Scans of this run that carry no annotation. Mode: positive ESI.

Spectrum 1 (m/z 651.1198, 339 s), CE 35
# peak_mz,relative abundance
89.0594,999
114.8825,555
117.0589,635
133.0857,827
481.5688,701
545.6634,665
618.4802,681

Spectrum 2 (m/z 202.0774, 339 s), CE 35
# peak_mz,relative abundance
66.8964,39
116.0288,35
198.9962,32
202.0771,999

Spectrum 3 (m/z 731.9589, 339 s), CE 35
# peak_mz,relative abundance
87.0442,207
89.0600,999
119.9537,152
133.0864,859
167.8149,175
177.1131,468
221.1385,390
303.0641,210
309.1934,185
453.3743,179
643.1627,169
650.8135,181
699.3514,164

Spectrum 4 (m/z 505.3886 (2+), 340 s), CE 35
# peak_mz,relative abundance
103.6950,71
109.1651,83
118.5002,92
133.0854,999
173.4544,514
173.4638,862
177.1115,358
191.1638,110
199.1248,161
213.1588,137
221.1370,227
239.1492,163
243.1498,182
340.2119,152
362.2217,283
415.5131,144
503.3073,159
652.4109,159
652.7797,146
666.5714,163
817.6506,172

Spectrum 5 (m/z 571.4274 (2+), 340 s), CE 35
# peak_mz,relative abundance
126.1437,111
133.0854,679
139.0542,129
142.2416,115
147.6604,115
164.3805,124
173.4558,999
173.4654,546
177.1117,415
186.6179,125
221.1376,295
221.6393,158
231.7823,132
277.9986,146
290.8054,174
313.8230,153
314.5474,182
434.8027,140
620.4663,144
773.2196,176
1034.2913,199

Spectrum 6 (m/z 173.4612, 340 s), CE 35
# peak_mz,relative abundance
55.0089,944
101.9178,999
126.0273,867
127.9043,841
130.9957,743

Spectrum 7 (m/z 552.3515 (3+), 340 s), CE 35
# peak_mz,relative abundance
159.6916,123
169.0081,123
173.4396,142
173.4569,999
173.4673,244
177.1117,312
187.6862,123
295.6449,156
301.1950,130
326.6573,142
342.1227,139
347.4901,162
408.2724,147
472.6458,152
476.7994,145
482.9718,161
530.0740,145
535.4531,409
566.8884,164
648.1836,144
650.8837,156
664.3294,138

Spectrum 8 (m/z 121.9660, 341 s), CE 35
# peak_mz,relative abundance
63.9906,764
93.0570,999
94.0647,871
119.8803,755

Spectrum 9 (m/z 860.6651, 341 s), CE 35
# peak_mz,relative abundance
91.0315,397
91.0798,375
96.9813,354
108.0463,511
118.0728,493
133.0857,819
135.9760,676
192.2397,620
256.0095,675
311.1496,738
525.2400,748
844.6456,999

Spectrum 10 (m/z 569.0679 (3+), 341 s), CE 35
# peak_mz,relative abundance
147.3299,562
147.3375,802
147.3460,561
147.3549,992
147.3625,853
147.3710,932
147.9178,433
154.9420,440
163.2395,465
173.4596,999
177.1117,822
216.6244,478
551.4473,768
596.9934,586
616.0313,741
683.2263,565
686.9797,553
933.8270,665
982.8563,620
1550.5809,595

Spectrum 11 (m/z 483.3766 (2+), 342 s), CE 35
# peak_mz,relative abundance
110.6685,45
112.7113,47
131.7598,55
132.0503,61
133.0854,172
173.4578,999
177.1115,107
180.7941,59
184.3806,58
191.9549,60
195.3425,67
197.0963,61
203.4831,59
209.5974,66
283.1744,78
295.2311,80
299.6181,68
306.3853,64
307.0682,63
470.9942,70
565.7546,74
654.4340,94

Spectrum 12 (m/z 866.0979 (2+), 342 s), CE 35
# peak_mz,relative abundance
144.1133,44
154.1806,47
164.5517,61
167.5271,49
173.4587,999
174.5502,50
197.8930,56
239.6028,57
283.8053,58
323.1871,70
360.7630,69
707.9499,66
789.9200,63
976.7861,66
1085.5052,69
1447.9100,68
1498.4465,70

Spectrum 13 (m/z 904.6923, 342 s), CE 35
# peak_mz,relative abundance
101.9813,505
133.0855,918
166.8535,694
176.8104,780
182.9423,794
225.2241,663
382.7912,722
510.6744,714
623.6680,999

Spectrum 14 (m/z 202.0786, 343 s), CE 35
# peak_mz,relative abundance
72.0229,35
87.0868,29
100.0715,34
153.8554,35
189.9382,31
191.8838,34
202.0771,999

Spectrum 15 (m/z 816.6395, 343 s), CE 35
# peak_mz,relative abundance
89.0592,678
89.9344,290
133.0853,999
181.8266,471
359.0845,575
362.9655,574
369.6933,635
562.4310,647
800.6196,882

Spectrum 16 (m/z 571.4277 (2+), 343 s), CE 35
# peak_mz,relative abundance
117.0902,78
131.7253,71
132.6061,75
133.0853,644
149.7088,70
151.9083,78
152.7555,77
153.1277,72
153.7867,75
155.0984,83
160.1567,71
170.0914,72
173.4582,999
173.4669,201
177.1114,290
221.1377,219
229.3735,120
297.4689,98
338.9669,101
343.5632,92
406.7478,93
793.5650,106

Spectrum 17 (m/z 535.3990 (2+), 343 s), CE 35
# peak_mz,relative abundance
108.3172,45
109.6906,45
120.6749,54
121.0872,66
126.0718,56
131.1263,69
133.0854,227
138.3109,68
140.2700,58
151.2466,76
173.4600,999
180.2938,79
236.2800,91
335.0055,77
360.4080,81
373.6248,101
376.7882,83
382.1277,87
438.5508,84
496.7928,99
778.8355,90

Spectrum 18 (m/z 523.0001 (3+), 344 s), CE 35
# peak_mz,relative abundance
133.0854,398
136.6506,86
137.5875,87
144.5313,72
154.5266,96
166.6359,80
173.4575,999
174.2940,82
177.1116,226
216.7725,120
221.1375,182
245.2561,91
265.1639,135
459.1246,109
595.1411,109
623.3691,110
844.2852,112
892.8268,107
1071.7562,100
1081.8965,128

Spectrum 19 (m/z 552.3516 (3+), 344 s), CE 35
# peak_mz,relative abundance
172.9676,97
173.4577,999
177.1116,204
188.0810,104
199.1244,98
205.6627,107
212.7171,95
221.1378,177
243.1507,103
249.5891,101
256.0496,88
260.1747,112
351.2101,125
456.6064,112
535.4551,519
615.6168,122
737.6315,114
761.8616,124
839.3977,108
953.6711,112
977.0487,110
1475.8789,127

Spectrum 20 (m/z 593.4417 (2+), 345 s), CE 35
# peak_mz,relative abundance
117.4384,354
133.0855,999
147.3433,605
147.3526,703
147.3625,744
147.3709,429
147.3816,395
147.7952,391
155.9266,413
158.5504,373
165.9980,399
169.1333,382
171.0258,418
173.4604,931
177.1116,676
187.0457,387
188.0618,390
274.0132,577
303.1829,530
313.4845,423
555.2584,607
578.5613,517

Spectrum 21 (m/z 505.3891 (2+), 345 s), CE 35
# peak_mz,relative abundance
116.0767,83
117.8261,93
119.4098,87
120.6273,83
126.1476,81
133.0854,740
144.7403,99
164.5598,118
168.9379,112
172.4644,90
173.4573,999
177.1115,324
182.0430,119
218.0988,123
221.1380,290
289.5116,122
289.9835,140
362.2229,229
492.6314,132
547.3270,126
731.6108,131
737.5130,128

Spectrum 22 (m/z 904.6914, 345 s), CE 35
# peak_mz,relative abundance
99.9056,546
101.0599,678
116.0212,561
137.0715,999
213.9924,808
238.0479,823
264.7598,893
415.7003,889
448.0749,981
603.5861,948

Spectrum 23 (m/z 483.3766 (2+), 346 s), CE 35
# peak_mz,relative abundance
102.2275,107
116.7729,124
120.0803,138
133.0853,552
170.4662,163
170.4964,163
173.4536,396
173.4627,999
177.1121,221
209.8391,155
221.1378,214
283.1739,227
301.8268,193
340.2086,291
619.5874,200
642.5762,214
817.6981,183
879.4447,231

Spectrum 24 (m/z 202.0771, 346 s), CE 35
# peak_mz,relative abundance
65.0401,38
102.0909,70
135.1794,34
180.0076,37
202.0771,999

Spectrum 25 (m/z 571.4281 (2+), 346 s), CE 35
# peak_mz,relative abundance
123.6680,63
131.0700,87
133.0854,642
136.0636,74
143.3261,65
146.9129,90
152.4394,84
153.2731,71
173.4588,999
177.1116,308
178.1153,121
199.1242,96
213.2479,83
243.1510,117
260.0553,94
261.9450,88
272.1591,88
341.3418,100
412.4337,99

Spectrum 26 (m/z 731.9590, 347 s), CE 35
# peak_mz,relative abundance
87.0441,224
89.0600,999
133.0864,437
142.0807,139
177.1124,300
214.0642,131
227.2726,118
325.3382,133
424.8766,128
427.7890,145
506.2959,132

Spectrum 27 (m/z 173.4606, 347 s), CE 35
# peak_mz,relative abundance
52.9168,999
86.0960,980
127.8966,879

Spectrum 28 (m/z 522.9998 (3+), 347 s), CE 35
# peak_mz,relative abundance
133.0854,999
171.4383,184
173.4574,529
173.4652,164
177.1117,393
191.6603,205
221.1378,203
223.6091,168
315.4467,169
349.9428,212
387.5770,206
590.2435,238
721.9891,228
737.4285,215
1486.3142,200

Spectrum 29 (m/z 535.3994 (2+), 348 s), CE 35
# peak_mz,relative abundance
115.3283,87
129.8346,78
133.0855,400
155.8652,89
172.6458,92
173.4595,999
177.0716,104
177.1116,147
184.1389,103
188.2903,103
193.7406,100
215.3855,118
267.9171,98
282.4982,113
322.5740,104
326.1916,117
345.2726,102
431.4304,107
470.8747,113
471.7962,132
944.3466,110
973.5015,117

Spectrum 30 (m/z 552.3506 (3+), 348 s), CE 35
# peak_mz,relative abundance
143.0789,166
147.3398,285
147.3485,344
147.3583,421
147.3665,227
147.3761,255
153.6712,163
173.4623,378
175.6944,170
177.1115,521
182.5237,182
209.4800,166
211.5101,173
221.1380,480
256.9009,181
283.1727,183
320.1682,209
385.2626,233
535.4548,999
713.1279,223
917.9969,258
931.8246,223

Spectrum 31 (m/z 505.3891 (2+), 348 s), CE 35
# peak_mz,relative abundance
117.0908,190
127.1206,112
133.0854,866
133.3157,120
136.0135,109
173.4538,311
173.4630,999
177.1114,495
186.3434,128
199.1249,237
247.3679,145
250.3336,127
253.8225,128
266.5382,146
283.1743,198
323.0920,125
362.2214,237
432.7406,146
459.2782,205
493.9648,137
544.6158,152
591.3539,161

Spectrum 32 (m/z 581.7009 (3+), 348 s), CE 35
# peak_mz,relative abundance
161.9690,79
173.4588,999
177.1115,160
193.5207,80
210.1441,95
221.1377,190
224.2302,86
240.8157,93
252.3750,87
297.9181,116
455.3554,93
576.3890,107
644.6285,103
916.5745,98
975.1170,96
1702.9491,127

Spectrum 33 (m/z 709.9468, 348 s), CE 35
# peak_mz,relative abundance
87.0443,201
89.0600,999
97.9000,117
129.9843,106
133.0864,595
150.0439,104
151.8680,103
177.1124,220
221.1389,136
316.7482,121
320.7726,105
495.2662,122
532.3995,120
608.3961,169

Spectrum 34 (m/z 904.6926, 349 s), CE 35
# peak_mz,relative abundance
133.0854,999
171.0858,641
187.0788,656
210.7800,698
275.8835,794
280.8535,705
390.2995,997
391.9833,740
464.8488,799
465.1938,769
510.6725,786

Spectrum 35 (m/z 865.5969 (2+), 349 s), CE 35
# peak_mz,relative abundance
147.3263,481
147.3348,464
147.3435,781
147.3522,992
147.3610,999
147.3706,559
147.3779,561
173.4563,628
173.4636,690
201.0226,383
203.8698,390
213.0161,461
264.9894,453
400.0849,509
931.7677,565
1000.8154,563

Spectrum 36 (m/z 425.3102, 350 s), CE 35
# peak_mz,relative abundance
87.0886,776
113.1243,869
133.0560,999
137.0533,895
361.6782,874

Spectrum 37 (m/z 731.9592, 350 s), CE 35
# peak_mz,relative abundance
87.0442,263
89.0600,999
133.0865,565
163.1105,106
177.1130,336
178.8779,136
188.0054,108
199.1249,144
209.2624,109
221.1385,145
267.2829,101
695.7358,124

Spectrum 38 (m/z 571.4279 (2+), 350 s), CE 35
# peak_mz,relative abundance
110.0030,56
117.0902,58
133.0853,499
134.0888,87
154.2620,64
173.4606,999
177.1115,187
207.1803,60
208.0808,73
221.1378,104
221.4565,69
258.3856,64
261.0825,63
342.8592,81
395.0792,76
478.3785,78
546.7374,91
662.7855,82
720.5460,81
767.4465,79
1096.7657,75
1137.4489,79

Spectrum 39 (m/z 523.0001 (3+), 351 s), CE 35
# peak_mz,relative abundance
133.0853,691
164.1532,131
173.4540,502
173.4634,999
177.1114,280
199.1242,130
343.3207,148
346.0242,159
368.2015,147
537.7346,148
566.2822,156
963.3720,157
1032.5959,174
1146.4454,211
1459.2786,195

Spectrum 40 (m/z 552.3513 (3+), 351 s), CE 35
# peak_mz,relative abundance
142.3456,75
142.4578,78
151.2111,81
173.4604,999
177.1113,302
177.2986,88
197.9897,94
199.1248,105
209.3998,97
221.1377,139
327.9186,99
361.5128,114
386.0082,125
535.4551,445
561.3862,127
579.7590,118
873.8013,117
1478.9252,114
1604.9700,119
1622.5792,121

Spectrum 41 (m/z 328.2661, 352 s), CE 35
# peak_mz,relative abundance
75.0257,689
89.0595,372
93.0362,999
98.9836,592
117.0725,547
218.8320,368
248.8963,297
256.1028,331
305.2743,317
311.3302,319

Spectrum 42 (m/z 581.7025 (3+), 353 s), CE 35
# peak_mz,relative abundance
161.0439,118
169.4430,118
173.4541,546
173.4634,999
177.1111,390
177.4872,120
179.1503,118
200.5067,122
210.8508,138
223.5862,127
233.9604,143
262.2822,128
262.8162,138
270.9133,141
359.2090,143
370.4999,155
446.3225,144
565.8770,146
949.5471,180
1224.4749,171
1569.5042,179

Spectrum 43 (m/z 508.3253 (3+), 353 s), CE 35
# peak_mz,relative abundance
133.0854,738
138.9907,220
139.5965,196
146.6441,247
173.4543,408
173.4626,663
175.4239,215
177.1117,420
194.4712,256
196.3048,232
197.1834,219
221.1373,424
361.2087,233
364.9981,226
370.9662,237
380.9521,248
475.8142,269
491.4294,999
636.4738,256
961.5770,238
983.0468,303
1366.4758,272

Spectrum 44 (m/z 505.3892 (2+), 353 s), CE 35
# peak_mz,relative abundance
102.1600,86
103.6550,94
117.0906,85
125.5602,93
131.3197,141
133.0854,583
150.8710,111
156.1497,133
161.8660,124
173.4570,999
173.4669,235
177.1112,242
197.3578,113
199.1249,182
221.1381,144
283.1735,163
320.0085,133
362.2253,129
536.5989,140
553.7692,135
580.3317,144
816.6300,152

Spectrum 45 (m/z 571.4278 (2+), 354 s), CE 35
# peak_mz,relative abundance
117.0904,100
128.6842,71
133.0854,655
138.5082,82
153.1960,70
162.6581,84
173.4579,999
175.0752,65
177.1114,268
188.6620,78
194.9325,74
200.7397,95
221.1375,170
234.2248,90
377.7505,94
462.4796,89
563.4166,149
627.4341,87
686.4006,93
905.7007,106
994.7469,105
1049.4973,100

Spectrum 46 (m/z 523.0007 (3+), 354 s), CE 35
# peak_mz,relative abundance
133.0852,548
143.8613,105
148.2206,91
158.8856,92
163.0045,109
172.5180,95
173.4525,256
173.4626,999
177.1113,320
197.2830,104
199.1246,123
201.3153,100
221.1375,150
246.4403,107
247.4101,116
265.0154,135
328.0810,113
329.8044,118
615.2702,133
691.3220,120
925.9420,127
938.5955,126

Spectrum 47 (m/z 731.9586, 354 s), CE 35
# peak_mz,relative abundance
87.0443,148
89.0599,999
133.0864,659
177.1126,192
321.8039,145
351.1245,151
380.3943,127
454.0504,124
458.3181,121
595.3289,118
627.0659,150
644.7581,167
644.8164,172
663.3448,137

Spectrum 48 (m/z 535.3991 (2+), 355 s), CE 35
# peak_mz,relative abundance
114.6270,108
117.6093,117
120.1994,140
133.0855,381
158.8062,137
169.9701,167
173.4568,999
173.4687,296
175.9601,160
177.1116,258
259.8734,199
291.7556,169
366.9309,191
766.0672,249
790.4814,253
1021.8466,178

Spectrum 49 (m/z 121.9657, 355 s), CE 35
# peak_mz,relative abundance
50.9889,653
80.0492,999
93.0570,962
94.0650,601

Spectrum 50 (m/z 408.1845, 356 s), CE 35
# peak_mz,relative abundance
76.9150,96
87.0136,96
89.0593,295
105.0692,99
133.0856,84
154.8385,92
158.0688,97
195.1221,301
365.7021,120
408.1853,999

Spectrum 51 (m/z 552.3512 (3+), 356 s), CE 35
# peak_mz,relative abundance
140.6829,103
144.9378,92
146.9757,88
156.0855,101
161.2623,90
161.9484,95
173.4573,999
173.4671,262
177.1115,308
197.8140,108
213.8729,106
221.1373,135
229.6507,146
286.5800,113
297.7267,110
535.4553,540
597.2461,164
789.8096,155
918.3566,171
1248.8561,148

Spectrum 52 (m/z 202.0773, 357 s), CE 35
# peak_mz,relative abundance
66.8827,32
94.0022,28
102.0910,76
159.8116,36
182.8920,30
202.0771,999

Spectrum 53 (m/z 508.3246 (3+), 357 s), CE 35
# peak_mz,relative abundance
133.0854,924
147.3365,211
147.3451,308
147.3537,429
147.3629,336
147.3716,269
173.4627,387
177.1116,420
205.4615,202
221.1378,240
234.5350,230
301.0023,199
301.6018,185
307.9174,205
308.5999,178
461.4928,249
491.4296,999
550.8920,216
722.9821,235
802.3997,252
937.2517,216
1102.6924,232

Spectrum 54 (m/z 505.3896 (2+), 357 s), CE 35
# peak_mz,relative abundance
105.9786,56
109.4108,56
120.5839,64
121.6926,61
123.5278,61
133.0854,506
133.3520,70
162.6496,83
173.4577,999
177.1118,218
215.3291,84
217.2298,84
221.1377,268
362.2218,128
362.7235,155
382.2692,112
540.5695,106
617.5339,129
773.2789,116
873.3468,113

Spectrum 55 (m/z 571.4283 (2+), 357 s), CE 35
# peak_mz,relative abundance
116.2146,88
127.8270,117
133.0854,999
134.0890,157
147.3221,120
147.3293,110
147.3391,152
147.3470,181
147.3575,280
147.3665,221
147.3748,133
163.0567,110
172.1891,123
173.4559,239
173.4640,257
177.1114,442
184.8955,133
199.1236,144
278.3246,131
315.2954,139
341.3413,249
779.1775,168

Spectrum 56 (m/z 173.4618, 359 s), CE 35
# peak_mz,relative abundance
51.9086,153
52.9998,165
57.3998,163
67.9673,167
69.1634,158
84.7486,188
95.6217,176
127.7399,175
173.4583,999

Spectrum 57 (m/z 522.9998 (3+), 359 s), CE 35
# peak_mz,relative abundance
133.0854,999
137.1600,151
168.0139,194
173.4608,509
177.1114,369
199.1246,487
204.8799,190
313.8260,229
383.3997,243
411.5001,252
422.5304,248
501.8504,216
594.3479,229
707.2924,236
744.3657,231
986.6556,249
1149.0681,232
1475.9125,270

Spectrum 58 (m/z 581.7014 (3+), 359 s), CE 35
# peak_mz,relative abundance
147.3298,338
147.3378,410
147.3475,497
147.3558,716
147.3642,693
147.3730,682
147.3813,302
147.3897,407
167.4409,348
172.0925,401
173.4576,999
177.1115,863
179.9423,333
207.0830,383
221.1380,624
282.2781,716
318.5663,401
457.5719,473
776.3366,461
812.4291,461

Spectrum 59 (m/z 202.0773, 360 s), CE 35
# peak_mz,relative abundance
70.9129,34
84.0583,32
102.0907,42
127.0014,28
152.8681,35
202.0771,999

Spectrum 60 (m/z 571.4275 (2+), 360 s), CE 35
# peak_mz,relative abundance
116.7527,70
120.2146,71
132.1703,76
133.0853,559
135.3961,70
157.1440,84
173.4588,999
176.3003,77
177.1115,184
189.3684,87
197.2090,86
202.3003,83
221.1372,166
243.2481,91
244.5807,99
251.8633,84
381.0115,114
393.2177,112
402.8252,102
497.0615,101
697.4374,118
1005.0806,97

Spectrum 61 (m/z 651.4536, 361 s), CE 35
# peak_mz,relative abundance
83.0455,271
89.0593,999
110.9736,292
117.0909,421
133.0855,531
145.8293,296
220.1879,296
275.9330,330

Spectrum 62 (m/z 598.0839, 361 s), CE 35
# peak_mz,relative abundance
80.9162,279
89.0593,999
112.0353,277
120.9888,266
133.0854,844
177.1115,551
325.1378,306
442.1664,295
521.1592,274

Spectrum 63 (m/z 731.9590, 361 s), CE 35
# peak_mz,relative abundance
89.0600,999
119.0436,118
119.9827,114
133.0864,696
177.1127,260
199.1244,150
340.3185,124
354.0389,124
454.5536,124
491.8102,139
543.4296,141

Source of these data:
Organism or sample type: Homo sapiens
Mass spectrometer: Obitrap ID-X Tribrid
Study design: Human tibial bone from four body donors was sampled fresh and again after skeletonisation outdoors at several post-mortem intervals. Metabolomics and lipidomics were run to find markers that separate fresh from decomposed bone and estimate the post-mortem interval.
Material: tibial bone
Decomposition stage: Skeletonised
Clinical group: deceased body donor
Time: 872 days post-mortem
Method: HILIC, positive ESI, metabolomics
Project: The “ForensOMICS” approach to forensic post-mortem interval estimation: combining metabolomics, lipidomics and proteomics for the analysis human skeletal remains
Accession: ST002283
